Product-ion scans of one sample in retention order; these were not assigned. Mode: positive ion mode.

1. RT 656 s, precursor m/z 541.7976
strong (>30%): 541.7997
medium (5-30%): 538.2508
weak (<5%): 200.9521 538.7884 539.2530 539.2910 539.7961

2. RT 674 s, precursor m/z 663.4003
strong (>30%): 663.4042
weak (<5%): 311.1313 475.3252 503.3175 647.3743 661.3536

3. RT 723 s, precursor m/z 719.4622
strong (>30%): 719.4669
weak (<5%): 719.5552

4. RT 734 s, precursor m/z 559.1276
strong (>30%): 559.1303
medium (5-30%): 207.0322 223.0638 266.9984 267.9997 281.0507 282.0512 355.0694 356.0697
weak (<5%): 208.0340 209.0312 216.9409 224.0644 225.0611 226.0452 268.9969 283.0488 285.0080 300.0630 357.0665 358.0653 359.0679

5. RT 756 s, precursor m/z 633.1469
strong (>30%): 633.1490
medium (5-30%): 207.0328 223.0643 266.9991 281.0513 355.0695 356.0696 357.0671
weak (<5%): 208.0340 209.0304 224.0646 225.0617 267.9998 268.9972 282.0512 283.0487 299.0613 341.0175 342.0175 343.0149 358.0672 371.1000

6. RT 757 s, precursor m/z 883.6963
strong (>30%): 881.7058 883.7029
medium (5-30%): 158.9671 226.9522 336.9229

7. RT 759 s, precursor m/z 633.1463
strong (>30%): 633.1486
medium (5-30%): 207.0325 223.0646 266.9991 281.0517 355.0694 356.0704 357.0670
weak (<5%): 147.0685 149.0469 224.0648 225.0600 267.9998 268.9975 282.0516 283.0491 284.0505 285.0089 341.0179 342.0179 343.0152 358.0686

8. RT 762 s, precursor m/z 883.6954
strong (>30%): 883.6992
medium (5-30%): 226.9510 881.7057
weak (<5%): 158.9676

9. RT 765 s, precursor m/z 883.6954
strong (>30%): 881.7057 883.6995
medium (5-30%): 226.9522
weak (<5%): 158.9653 200.9530

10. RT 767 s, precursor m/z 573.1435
strong (>30%): 573.1457
medium (5-30%): 207.0339 223.0639 237.0794 238.0813 239.0767 266.9983 267.9985 281.0520 282.0516 283.0484 355.0682 356.0700 357.0679
weak (<5%): 147.0685 200.9514 216.9418 268.9963

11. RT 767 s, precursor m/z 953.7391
strong (>30%): 953.7451
medium (5-30%): 529.4257
weak (<5%): 179.0028 200.9541 226.9517 297.2965

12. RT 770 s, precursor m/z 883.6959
strong (>30%): 881.7037 883.7013
medium (5-30%): 411.1844
weak (<5%): 200.9521 301.2114 336.9279 772.6877

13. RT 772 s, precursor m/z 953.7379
strong (>30%): 953.7446
medium (5-30%): 200.9541 226.9525
weak (<5%): 297.2966 530.4238

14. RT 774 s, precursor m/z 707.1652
strong (>30%): 707.1678
medium (5-30%): 266.9993 281.0507 341.0173 342.0179 355.0693 356.0700 357.0674
weak (<5%): 147.0679 207.0333 223.0642 224.0646 267.9993 268.9956 282.0520 283.0488 343.0150 358.0686 359.0270 429.0887 430.0907 431.0869

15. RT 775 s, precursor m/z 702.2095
strong (>30%): 223.0644 266.9995 281.0513 341.0176 355.0697
medium (5-30%): 147.0675 207.0332 224.0647 267.9995 282.0521 283.0484 285.0094 299.0619 342.0184 343.0152 356.0701 357.0676 359.0275 371.1008 429.0880 430.0874
weak (<5%): 268.9967

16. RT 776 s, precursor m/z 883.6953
strong (>30%): 881.7028 883.6993
medium (5-30%): 200.9530 226.9515
weak (<5%): 158.9629 411.1866

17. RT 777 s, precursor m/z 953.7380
strong (>30%): 953.7432
medium (5-30%): 226.9509
weak (<5%): 158.9658 200.9533 297.2981 311.3174 529.4238 530.4299

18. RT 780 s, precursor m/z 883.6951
strong (>30%): 881.7053 883.7007
weak (<5%): 200.9537 352.9141 783.6877 881.6181

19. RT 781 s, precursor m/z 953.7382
strong (>30%): 953.7446
weak (<5%): 179.0024 193.0553 200.9551 226.9522 277.1460 297.2982 298.2995 311.3104 445.3324 519.3194 529.4314 530.4355

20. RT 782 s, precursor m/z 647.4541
strong (>30%): 647.4570
medium (5-30%): 174.9544 237.0803 242.9397 347.1756 355.0670 356.0696 441.2907
weak (<5%): 200.9543 267.0003 267.9979 281.0494 283.0500 301.1420 310.9264 341.0192 348.1806 358.0635 385.2273 403.2357 442.2953 591.3923

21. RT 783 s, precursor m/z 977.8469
strong (>30%): 977.8518
medium (5-30%): 226.9520 413.2619
weak (<5%): 200.9518 572.8629 938.8642

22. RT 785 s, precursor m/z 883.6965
strong (>30%): 881.7032 883.7023
weak (<5%): 158.9655 226.9519 413.2661 783.6935 881.6194

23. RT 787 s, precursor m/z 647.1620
strong (>30%): 647.1651
medium (5-30%): 237.0802 267.0001 268.0003 281.0513 282.0518 341.0179 355.0700 356.0706 357.0671
weak (<5%): 207.0331 221.0853 223.0646 238.0794 239.0780 268.9964 269.9967 283.0482 342.0178 343.0151 358.0676 441.2934

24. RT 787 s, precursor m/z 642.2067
strong (>30%): 237.0795 266.9992 281.0510 341.0178 355.0697
medium (5-30%): 147.0672 207.0331 221.0853 223.0641 238.0806 239.0775 267.9995 268.9966 282.0519 283.0493 285.0102 299.0626 342.0175 343.0168 356.0696 357.0679
weak (<5%): 371.1010

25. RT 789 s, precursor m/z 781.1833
strong (>30%): 781.1871
medium (5-30%): 223.0639 266.9993 281.0514 282.0518 341.0175 342.0182 355.0697 356.0705 357.0681
weak (<5%): 147.0676 207.0333 224.0654 267.9994 283.0483 299.0612 343.0148 358.0680 371.1009 372.1023 429.0883 431.0874

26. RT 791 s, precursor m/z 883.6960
strong (>30%): 881.7052 883.7014
weak (<5%): 158.9636 200.9528 226.9525 772.6790 783.6965 881.9682

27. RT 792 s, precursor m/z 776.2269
strong (>30%): 281.0510 341.0174 355.0695
medium (5-30%): 147.0676 207.0326 223.0640 266.9991 268.0004 282.0525 283.0491 297.0830 299.0616 342.0179 343.0147 356.0700 357.0673 359.0280 371.1011 415.0367 429.0880 430.0890 431.0847

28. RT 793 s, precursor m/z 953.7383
strong (>30%): 953.7440
weak (<5%): 179.0007 193.0538 200.9539 226.9535 263.0945 267.0407 277.1500 297.2982 298.2980 311.3114 315.3076 478.8787 529.4271 949.8219

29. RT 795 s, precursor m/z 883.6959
strong (>30%): 881.7045 883.7002
weak (<5%): 158.9647 174.9529 200.9525 226.9516 445.3280 478.8807 773.6759 783.6867

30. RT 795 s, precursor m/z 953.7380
strong (>30%): 953.7442
weak (<5%): 158.9653 174.9524 179.0021 200.9529 226.9521 277.1454 278.1514 297.2969 329.3228 445.3321 529.4266 547.4363 697.6160 698.6205 949.8225

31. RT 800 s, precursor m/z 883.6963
strong (>30%): 881.7034 883.7009
weak (<5%): 158.9649 174.9532 183.0141 200.9511 226.9517 310.9272 413.2155 439.2150 677.4835 771.6699 783.6862

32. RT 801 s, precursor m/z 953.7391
strong (>30%): 953.7450
weak (<5%): 158.9650 179.0039 193.0188 200.9535 226.9524 297.2979 311.3120 315.3082 329.2417 336.9276 439.2180 445.3325 529.4305 530.4291 531.4258 950.8252

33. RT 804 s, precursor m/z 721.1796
strong (>30%): 721.1839
medium (5-30%): 237.0800 238.0816 266.9991 281.0518 341.0178 342.0187 343.0148 355.0698 356.0697 357.0672
weak (<5%): 147.0677 207.0329 221.0846 223.0646 239.0775 268.0009 268.9962 282.0529 283.0489 429.0891 430.0887

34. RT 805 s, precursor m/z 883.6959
strong (>30%): 881.7052 883.7014
weak (<5%): 158.9654 200.9526 226.9525 326.9200 520.3918 542.1221 543.1144 544.1232 546.8670 771.6746 783.6884

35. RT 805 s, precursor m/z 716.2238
strong (>30%): 237.0799 266.9992 281.0515 341.0177 355.0693
medium (5-30%): 147.0678 207.0332 221.0852 223.0644 238.0807 267.9997 268.9970 282.0515 283.0499 285.0099 342.0177 343.0158 356.0698 357.0678 359.0269 371.1014 429.0882

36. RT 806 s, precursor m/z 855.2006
strong (>30%): 355.0690 855.2044
medium (5-30%): 266.9994 281.0511 341.0175 342.0176 343.0143 356.0700 357.0669 429.0877
weak (<5%): 207.0327 223.0647 267.9990 268.9964 282.0509 283.0495 297.0821 358.0677 371.1000 372.0994 373.0987 430.0894

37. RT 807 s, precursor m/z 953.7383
strong (>30%): 953.7435
weak (<5%): 158.9674 179.0024 193.0183 200.9527 226.9521 297.2974 298.2992 329.3193 445.3330 531.4255

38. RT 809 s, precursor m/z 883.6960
strong (>30%): 881.7059 883.7028
weak (<5%): 158.9668 200.9543 226.9512 336.9285 520.3867 771.6738 772.6760

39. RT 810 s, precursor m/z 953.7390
strong (>30%): 953.7448
weak (<5%): 158.9680 179.0036 200.9544 226.9521 297.2988 298.3010 311.3127 431.2830 445.3331 529.4264 530.4301 531.4280 950.8148

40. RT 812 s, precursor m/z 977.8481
strong (>30%): 977.8541
medium (5-30%): 937.8600 938.8621 940.8681
weak (<5%): 158.9669 179.0020 200.9537 226.9518 973.7195 974.7158

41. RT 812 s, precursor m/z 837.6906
strong (>30%): 837.6968
medium (5-30%): 158.9641 200.9525 226.9509 783.6871 784.6928 785.6942 786.6989

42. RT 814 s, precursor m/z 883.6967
strong (>30%): 881.7045 883.7008
weak (<5%): 158.9653 200.9533 226.9503 478.8787 772.6671 881.8866

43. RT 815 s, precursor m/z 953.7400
strong (>30%): 953.7441
weak (<5%): 158.9657 179.0023 193.0518 200.9547 226.9514 297.2977 298.3023 312.3131 445.3321 478.8824 529.4279 530.4252 602.4886 949.8245 951.7405 951.8176

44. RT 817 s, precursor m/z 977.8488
strong (>30%): 977.8532
weak (<5%): 158.9642 200.9541 226.9512 937.8590 938.8662 939.8599 974.7254

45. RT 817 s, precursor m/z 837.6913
strong (>30%): 837.6967
medium (5-30%): 158.9651 200.9548 783.6873 784.6924 785.6924
weak (<5%): 226.9515 786.6894

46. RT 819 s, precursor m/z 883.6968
strong (>30%): 881.7060 883.7020
weak (<5%): 200.9529 226.9515 267.1064 546.8712 771.6741 772.6746 773.6769 783.6910

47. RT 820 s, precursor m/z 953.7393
strong (>30%): 953.7447
weak (<5%): 193.0174 200.9530 226.9518 263.0986 297.2976 298.2985 311.3129 315.3069 445.3325 447.3393 529.4246 530.4313 698.6174 949.8221

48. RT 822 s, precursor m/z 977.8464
strong (>30%): 977.8515
medium (5-30%): 226.9513
weak (<5%): 179.0012 200.9521 436.8967 937.8616 938.8652 973.2383 973.7195 974.2318 974.7156 976.2416

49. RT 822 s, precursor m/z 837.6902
strong (>30%): 837.6959
medium (5-30%): 200.9529 783.6923 784.6919 785.6952
weak (<5%): 190.9426 226.9531 786.6915

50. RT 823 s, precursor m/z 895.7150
strong (>30%): 895.7193
medium (5-30%): 200.9542 226.9512 783.6895 784.6904 785.6918
weak (<5%): 281.0504 343.0138 352.9196 488.8894 786.6891

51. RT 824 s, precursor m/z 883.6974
strong (>30%): 881.7051 883.7017
weak (<5%): 158.9666 193.0551 200.9527 226.9500 341.0161 355.0713 546.8722 771.6732 773.6679 783.6916

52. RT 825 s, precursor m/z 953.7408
strong (>30%): 953.7441
weak (<5%): 158.9655 179.0014 200.9536 226.9519 267.0338 297.2963 298.2999 311.3123 312.3183 315.3075 371.3105 445.3344 478.8799 529.4290 541.1213 542.1212 950.8213

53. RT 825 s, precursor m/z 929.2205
strong (>30%): 355.0698 929.2244
medium (5-30%): 207.0332 223.0642 266.9991 281.0514 282.0509 341.0180 342.0179 343.0167 356.0703 357.0681 358.0690 371.1014 372.1019 373.0992 429.0878 430.0908 431.0858
weak (<5%): 221.0847 267.9992 283.0503

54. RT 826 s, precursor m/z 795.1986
strong (>30%): 795.2023
medium (5-30%): 147.0675 237.0798 238.0803 266.9997 281.0513 282.0508 341.0177 342.0182 343.0153 355.0696 356.0702 357.0672
weak (<5%): 207.0326 223.0647 239.0776 268.9959 283.0490 371.1010 415.0357 429.0878 430.0888

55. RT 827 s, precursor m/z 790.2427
strong (>30%): 237.0798 281.0510 341.0175 355.0695
medium (5-30%): 147.0675 207.0331 221.0847 223.0643 238.0802 266.9992 282.0513 299.0614 311.0992 342.0182 343.0158 356.0701 357.0682 359.0282 371.1009 415.0367 429.0883 430.0888

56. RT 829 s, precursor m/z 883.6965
strong (>30%): 881.7046 883.7001
weak (<5%): 158.9653 226.9527 410.8943 771.6727 772.6838 773.6735 783.6862

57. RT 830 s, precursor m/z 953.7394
strong (>30%): 953.7440
weak (<5%): 158.9663 179.0006 193.0534 200.9525 226.9506 297.2969 311.3143 445.3331 529.4286 601.4886 697.6155

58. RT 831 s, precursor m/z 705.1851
strong (>30%): 705.1878
medium (5-30%): 223.0641 267.0001 267.9987 268.9978 281.0513 282.0511 341.0181 342.0187 343.0159 355.0692 356.0711 357.0674
weak (<5%): 207.0330 208.0331 221.0846 224.0648 283.0508 299.0608 358.0695 371.1018 429.0890

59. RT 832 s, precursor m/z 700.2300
strong (>30%): 266.9991 281.0506 341.0175 355.0691 356.0695
medium (5-30%): 147.0664 207.0332 223.0648 224.0660 267.9976 268.9947 282.0529 283.0486 297.0828 299.0632 300.0612 342.0168 343.0157 357.0668 359.0275 371.1012 429.0864

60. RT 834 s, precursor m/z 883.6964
strong (>30%): 881.7046 883.7016
weak (<5%): 158.9678 226.9521 336.9334 435.2971 519.3823 520.3875 783.6902

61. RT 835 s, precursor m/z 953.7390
strong (>30%): 953.7449
weak (<5%): 158.9658 179.0034 193.0540 200.9535 203.1273 226.9504 267.0333 277.1460 297.2976 311.3120 312.3170 315.3073 529.4246 530.4335 531.4286 697.6195

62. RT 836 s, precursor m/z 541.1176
strong (>30%): 541.1200
medium (5-30%): 147.0679 281.0513 282.0515 283.0490
weak (<5%): 148.0685 200.9538 207.0327 221.0844 284.0499 299.0613 300.0634 301.0597 326.9659 327.9662 328.9642 329.9620 341.0166 342.0174 343.0148 416.0364 417.0345

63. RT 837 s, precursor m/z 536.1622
strong (>30%): 281.0513
medium (5-30%): 147.0677 207.0327 221.0848 265.0195 282.0520 283.0490 299.0620 326.9655 327.9662 341.0177 415.0364 416.0382
weak (<5%): 148.0689 149.0471 223.0645 224.0643 300.0617 328.9650 342.0177 344.9762 417.0339

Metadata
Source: Streptomyces
Instrument: Bruker maXis ESI Quadrupole TOF
Study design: Extracts of many Streptomyces strains, mostly insect-associated, were profiled by untargeted LC-MS metabolomics to compare chemical diversity. Each run is a different strain grown on agar, so the design is a strain survey without defined replicate groups.
Material: agar culture extract
Extract: methanol, solid phase extraction
Medium: YPM agar
